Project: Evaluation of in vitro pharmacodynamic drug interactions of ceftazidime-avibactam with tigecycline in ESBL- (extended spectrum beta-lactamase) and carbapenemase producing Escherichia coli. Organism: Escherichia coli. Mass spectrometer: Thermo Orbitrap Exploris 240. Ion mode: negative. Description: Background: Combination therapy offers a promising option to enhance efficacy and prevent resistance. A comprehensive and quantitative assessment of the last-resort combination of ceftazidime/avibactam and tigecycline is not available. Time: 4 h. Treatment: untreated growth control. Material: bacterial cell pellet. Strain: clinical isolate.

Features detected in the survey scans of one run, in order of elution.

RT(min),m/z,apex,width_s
0.65,89.0146,1.1e5,2
0.65,119.0365,1.0e5,6
0.65,137.0358,1.0e5,6
0.65,94.0048,8.0e4,5
0.65,117.0460,7.9e4,2
0.65,111.0565,7.5e4,3
0.66,198.0787,5.2e5,6
0.66,213.0897,4.7e5,3
0.66,225.0897,4.1e5,3
0.66,200.0944,3.5e5,3
0.66,185.0835,3.0e5,6
0.66,183.0678,3.0e5,3
0.66,210.0787,2.7e5,11
0.66,237.0896,2.7e5,2
0.66,184.0631,2.6e5,7
0.66,239.1053,2.2e5,2
0.66,224.0943,1.8e5,2
0.66,228.0893,1.7e5,2
0.66,251.1053,1.5e5,2
0.66,211.0740,1.4e5,2
0.66,214.0737,1.4e5,11
0.66,174.0674,1.0e5,2
0.66,203.0940,9.9e4,3
0.66,230.1049,9.7e4,2
0.67,155.0019,8.6e5,22
0.67,485.0692,2.4e5,5
0.67,641.0905,2.2e5,4
0.67,160.9357,8.0e4,2
0.68,165.0410,1.9e6,4
0.68,581.5265,8.6e5,4
0.68,609.5578,7.9e5,4
0.68,489.2780,4.5e5,5
0.68,66.1720,3.6e5,2
0.68,637.5522,2.2e5,6
0.68,697.5563,1.8e5,3
0.68,136.8919,9.3e4,2
0.69,535.5462,1.7e6,3
0.69,637.5354,1.5e6,4
0.69,313.0788,1.4e6,6
0.69,567.5109,1.2e6,4
0.69,366.3384,1.1e6,4
0.69,428.3751,9.5e5,4
0.69,651.6047,9.5e5,4
0.69,533.5304,7.3e5,3
0.69,727.5652,6.1e5,3
0.69,575.5773,5.8e5,3
0.69,726.5582,5.5e5,4
0.69,571.4973,5.2e5,4
0.69,393.3746,5.1e5,5
0.69,296.2597,4.8e5,3
0.69,471.4424,4.4e5,3
0.69,591.6084,3.8e5,4
0.69,412.3802,3.6e5,4
0.69,452.3749,3.4e5,4
0.69,715.5456,3.3e5,2
0.69,352.2135,3.2e5,10
0.69,639.5207,3.2e5,4
0.69,463.4525,3.1e5,4
0.69,297.0473,3.0e5,7
0.69,555.5359,2.9e5,3
0.69,701.5300,2.9e5,4
0.69,598.5169,2.8e5,4
0.69,477.4681,2.7e5,2
0.69,539.4798,2.7e5,5
0.69,313.2861,2.7e5,4
0.69,338.3071,2.6e5,4
0.69,441.3953,2.3e5,2
0.69,626.5475,2.2e5,3
0.69,443.2480,2.2e5,3
0.69,549.5257,2.1e5,4
0.69,597.5825,2.1e5,2
0.69,725.5512,2.0e5,2
0.69,578.5269,2.0e5,4
0.69,487.4371,1.9e5,4
0.69,324.2914,1.9e5,3
0.69,469.4264,1.9e5,4
0.69,485.4581,1.8e5,2
0.69,499.4006,1.8e5,4
0.69,661.4393,1.7e5,3
0.69,444.3697,1.5e5,4
0.69,370.3333,1.5e5,2
0.69,525.4527,1.4e5,3
0.69,430.3546,1.4e5,4
0.69,569.4732,1.3e5,2
0.69,583.4944,1.2e5,3
0.70,109.0408,2.1e6,3
0.70,423.4214,2.0e6,4
0.70,107.0364,1.8e6,3
0.70,242.1764,1.8e6,3
0.70,250.1450,1.7e6,4
0.70,449.4369,1.6e6,4
0.70,310.2754,1.5e6,4
0.70,465.4680,1.5e6,4
0.70,491.4836,1.4e6,3
0.70,145.0522,1.4e6,4
0.70,453.3954,1.4e6,5
0.70,419.2305,1.4e6,4
0.70,91.0302,1.3e6,3
0.70,132.0569,1.3e6,4
0.70,92.0255,1.2e6,3
0.70,124.0518,1.2e6,3
0.70,507.5148,1.0e6,4
0.70,577.5931,1.0e6,4
0.70,131.0365,1.0e6,4
0.70,120.0569,1.0e6,4
0.70,130.0412,9.1e5,4
0.70,403.2357,9.0e5,5
0.70,157.1236,8.8e5,6
0.70,351.3274,8.5e5,5
0.70,118.0412,8.4e5,3
0.70,65.9986,8.0e5,3
0.70,549.5618,7.8e5,3
0.70,67.0302,7.8e5,3
0.70,66.0098,7.2e5,3
0.70,148.0518,7.1e5,3
0.70,395.3900,7.0e5,4
0.70,133.0521,6.8e5,4
0.70,619.6399,6.3e5,4
0.70,90.0098,5.8e5,4
0.70,121.0521,5.6e5,3
0.70,379.3588,5.5e5,4
0.70,136.0518,5.4e5,3
0.70,134.0361,5.3e5,4
0.70,437.2411,5.3e5,7
0.70,123.0566,5.2e5,3
0.70,147.0678,5.0e5,3
0.70,116.0256,4.9e5,4
0.70,122.0361,4.8e5,4
0.70,150.0674,4.7e5,4
0.70,82.0299,4.6e5,4
0.70,172.0631,4.5e5,3
0.70,423.3850,4.5e5,6
0.70,437.4366,4.1e5,4
0.70,435.4211,4.1e5,3
0.70,99.0201,4.1e5,3
0.70,396.2187,4.0e5,4
0.70,421.4056,3.9e5,4
0.70,95.0252,3.7e5,4
0.70,110.0361,3.7e5,5
0.70,465.4316,3.7e5,5
0.70,442.3908,3.6e5,4
0.70,223.1341,3.6e5,13
0.70,485.4215,3.6e5,3
0.70,97.0408,3.5e5,4
0.70,513.4889,3.4e5,3
0.70,386.3280,3.4e5,4
0.70,384.3490,3.4e5,2
0.70,443.3748,3.1e5,5
0.70,527.4683,3.1e5,4
0.70,162.0675,3.1e5,3
0.70,401.3643,3.1e5,3
0.70,359.3172,3.1e5,4
0.70,396.3488,3.0e5,3
0.70,507.4784,3.0e5,4
0.70,633.6551,3.0e5,3
0.70,399.3122,3.0e5,4
0.70,357.3016,3.0e5,5
0.70,282.2442,2.9e5,3
0.70,352.3229,2.9e5,3
0.70,314.0780,2.9e5,8
0.70,617.6241,2.9e5,4
0.70,107.0252,2.9e5,5
0.70,429.3953,2.8e5,4
0.70,328.2861,2.8e5,4
0.70,429.3592,2.6e5,3
0.70,414.3596,2.5e5,3
0.70,415.3435,2.5e5,4
0.70,471.4058,2.5e5,2
0.70,479.4838,2.4e5,3
0.70,501.4169,2.3e5,4
0.70,413.3279,2.2e5,5
0.70,166.0406,2.2e5,4
0.70,459.3697,2.1e5,4
0.70,400.3439,2.1e5,4
0.70,108.0204,2.1e5,6
0.70,443.4109,2.0e5,2
0.70,441.3592,2.0e5,4
0.70,439.3798,2.0e5,5
0.70,457.3538,1.9e5,3
0.70,481.3325,1.9e5,5
0.70,521.5304,1.9e5,3
0.70,351.2336,1.8e5,4
0.70,505.4991,1.8e5,3
0.70,543.4640,1.8e5,4
0.70,445.3903,1.8e5,2
0.70,395.3539,1.7e5,4
0.70,455.3748,1.7e5,3
0.70,547.5461,1.7e5,3
0.70,156.0569,1.7e5,11
0.70,457.3905,1.6e5,3
0.70,427.4162,1.5e5,2
0.70,573.4938,1.3e5,4
0.70,356.3181,1.2e5,3
0.70,457.4266,1.2e5,3
0.71,233.1912,1.3e6,4
0.71,353.3430,1.1e6,5
0.71,309.2801,8.5e5,6
0.71,417.3229,8.3e5,4
0.71,320.1619,7.3e5,4
0.71,372.3126,6.8e5,4
0.71,406.2356,6.7e5,5
0.71,381.3379,5.4e5,7
0.71,349.2422,4.5e5,5
0.71,401.3280,4.3e5,4
0.71,412.3440,3.7e5,5
0.71,387.3489,3.5e5,5
0.71,700.5629,3.5e5,4
0.71,408.2065,3.1e5,4
0.71,415.3070,3.0e5,7
0.71,661.6869,3.0e5,4
0.71,599.5288,3.0e5,4
0.71,410.3280,2.6e5,3
0.71,387.3124,2.4e5,5
0.71,317.1398,2.4e5,3
0.71,399.3484,2.3e5,6
0.71,136.8634,2.3e5,4
0.71,315.0759,2.3e5,5
0.71,343.3224,2.2e5,3
0.71,385.3326,2.1e5,6
0.71,429.3226,2.0e5,3
0.71,437.4007,1.8e5,4
0.71,426.3596,1.7e5,4
0.71,403.3435,1.7e5,4
0.71,379.3227,1.6e5,3
0.71,487.4008,1.3e5,5
0.72,389.2917,5.8e5,6
0.72,408.2146,5.7e5,5
0.72,417.2511,5.2e5,7
0.72,435.3154,4.4e5,4
0.72,714.5787,4.3e5,3
0.72,388.2250,3.9e5,6
0.72,428.3386,3.8e5,4
0.72,262.1814,3.5e5,4
0.72,421.2997,3.1e5,6
0.72,167.0715,2.4e5,11
0.72,91.0221,2.3e5,4
0.72,375.3123,2.3e5,5
0.72,190.0736,2.2e5,3
0.72,373.2602,2.1e5,7
0.72,417.3591,2.0e5,3
0.72,220.1469,2.0e5,4
0.72,387.2758,2.0e5,9
0.72,403.3070,1.9e5,3
0.72,397.3329,1.9e5,10
0.73,298.1661,7.2e5,4
0.73,347.2267,3.9e5,5
0.73,425.3642,3.4e5,6
0.73,315.2544,2.9e5,6
0.73,235.1342,2.6e5,6
0.73,375.2760,2.5e5,7
0.73,623.5984,2.4e5,4
0.73,389.2556,2.4e5,7
0.73,404.2196,2.3e5,6
0.73,219.1392,1.8e5,7
0.73,401.2914,1.6e5,6
0.73,121.0296,1.3e5,8
0.73,181.0871,1.2e5,7
0.74,221.1549,2.2e6,5
0.74,337.2058,2.2e6,4
0.74,337.3115,2.0e6,4
0.74,658.5162,1.9e6,4
0.74,381.2323,1.7e6,3
0.74,167.1443,1.1e6,3
0.74,239.1654,8.0e5,4
0.74,714.4520,7.7e5,3
0.74,321.2108,7.6e5,6
0.74,303.2331,6.0e5,4
0.74,194.0824,3.6e5,3
0.74,365.2371,3.5e5,4
0.74,285.1709,3.5e5,7
0.74,317.2700,3.2e5,7
0.74,359.2809,3.0e5,5
0.74,295.1664,2.8e5,6
0.74,246.1501,2.7e5,5
0.74,205.1235,2.6e5,2
0.74,403.2708,2.4e5,7
0.74,417.2125,2.3e5,6
0.74,329.2337,2.1e5,11
0.74,361.1876,2.1e5,10
0.74,553.5205,2.0e5,7
0.74,411.3117,1.1e5,6
0.75,223.0285,2.2e6,4
0.75,301.2175,2.1e6,5
0.75,410.2221,2.1e6,4
0.75,295.2643,1.6e6,5
0.75,379.2528,1.2e6,4
0.75,191.1080,1.0e6,4
0.75,700.4360,8.7e5,3
0.75,254.1400,8.1e5,4
0.75,240.0594,7.3e5,4
0.75,425.2586,7.0e5,5
0.75,309.1743,6.9e5,3
0.75,249.1498,6.9e5,3
0.75,353.2012,6.6e5,3
0.75,353.3066,6.2e5,6
0.75,567.5357,6.0e5,4
0.75,225.1497,5.1e5,3
0.75,314.1611,4.8e5,3
0.75,224.0281,4.4e5,3
0.75,397.2267,3.9e5,2
0.75,171.8321,3.7e5,3
0.75,469.2842,3.1e5,5
0.75,225.0254,3.0e5,4
0.75,136.8919,3.0e5,4
0.75,361.2605,3.0e5,4
0.75,154.0637,2.9e5,6
0.75,329.2702,2.9e5,4
0.75,333.2285,2.9e5,4
0.75,426.2171,2.8e5,5
0.75,345.2647,2.7e5,6
0.75,347.2443,2.5e5,5
0.75,275.1768,2.4e5,4
0.75,259.2278,2.3e5,3
0.75,63.8085,2.3e5,5
0.75,333.2651,2.1e5,7
0.75,385.2240,2.1e5,7
0.75,237.1498,2.1e5,8
0.75,322.1663,1.9e5,2
0.75,355.2127,1.8e5,3
0.75,183.0105,1.7e5,3
0.75,341.2698,1.6e5,6
0.75,343.2857,1.3e5,6
0.76,630.4849,1.5e6,6
0.76,279.2331,1.1e6,5
0.76,134.8948,9.6e5,6
0.76,351.2214,9.6e5,5
0.76,539.5046,7.8e5,4
0.76,177.0923,4.8e5,3
0.76,292.2034,4.4e5,6
0.76,686.4200,4.1e5,3
0.76,489.3255,4.0e5,6
0.76,275.2229,3.4e5,7
0.76,355.3223,2.9e5,7
0.76,310.2834,2.8e5,6
0.76,329.1973,2.4e5,5
0.76,656.5004,1.8e5,3
0.76,371.2809,1.6e5,3
0.76,367.2861,1.5e5,6
0.77,299.2017,7.7e5,4
0.77,199.1341,5.4e5,4
0.77,137.0246,5.2e5,3
0.77,511.4732,4.8e5,4
0.77,393.2686,2.7e5,6
0.77,327.2906,2.4e5,5
0.77,361.2236,1.9e5,8
0.77,359.2445,1.9e5,6
0.77,644.4999,1.8e5,4
0.77,209.0820,1.8e5,4
0.77,417.2867,1.3e5,6
0.78,169.0872,7.9e5,6
0.78,233.0821,6.9e5,3
0.78,206.1188,5.5e5,3
0.78,461.2944,4.5e5,6
0.78,179.1080,4.3e5,4
0.78,301.1659,4.3e5,8
0.78,163.0767,3.5e5,3
0.78,313.2751,3.0e5,7
0.78,195.0777,2.6e5,6
0.78,331.2129,2.5e5,8
0.78,347.2081,2.3e5,8
0.78,287.1501,2.2e5,8
0.78,301.2021,2.1e5,4
0.78,271.1917,2.1e5,8
0.78,359.2080,1.8e5,8
0.78,367.2132,1.3e5,2
0.78,289.2024,1.1e5,8
0.79,120.9013,7.0e5,11
0.79,295.2280,3.9e5,6
0.79,225.1134,3.5e5,7
0.79,341.3065,2.5e5,7
0.79,217.1810,2.0e5,5
0.79,267.1606,1.5e5,9
0.79,421.2815,8.5e4,5
0.80,255.2876,4.9e5,6
0.80,247.1704,3.9e5,7
0.80,801.5646,3.5e5,6
0.80,283.1554,3.5e5,8
0.80,323.1688,2.4e5,6
0.80,70.8167,1.5e5,3
0.80,315.1452,1.3e5,6
0.80,379.2344,1.3e5,6
0.80,355.2859,1.3e5,4
0.80,401.2554,1.2e5,4
0.80,349.1872,1.1e5,4
0.81,297.2436,2.1e6,7
0.81,225.1862,1.5e6,6
0.81,277.1846,1.0e6,5
0.81,149.0610,5.7e5,5
0.81,345.2287,3.1e5,9
0.81,345.1923,2.3e5,8
0.81,363.2396,2.3e5,7
0.81,347.1716,1.8e5,6
0.81,305.2336,1.7e5,6
0.81,251.2019,1.7e5,7
0.81,389.2189,1.3e5,8
0.81,325.1660,1.2e5,6
0.81,387.2395,1.2e5,4
0.82,707.4871,1.8e6,6
0.82,691.4551,1.6e6,6
0.82,731.4866,1.2e6,6
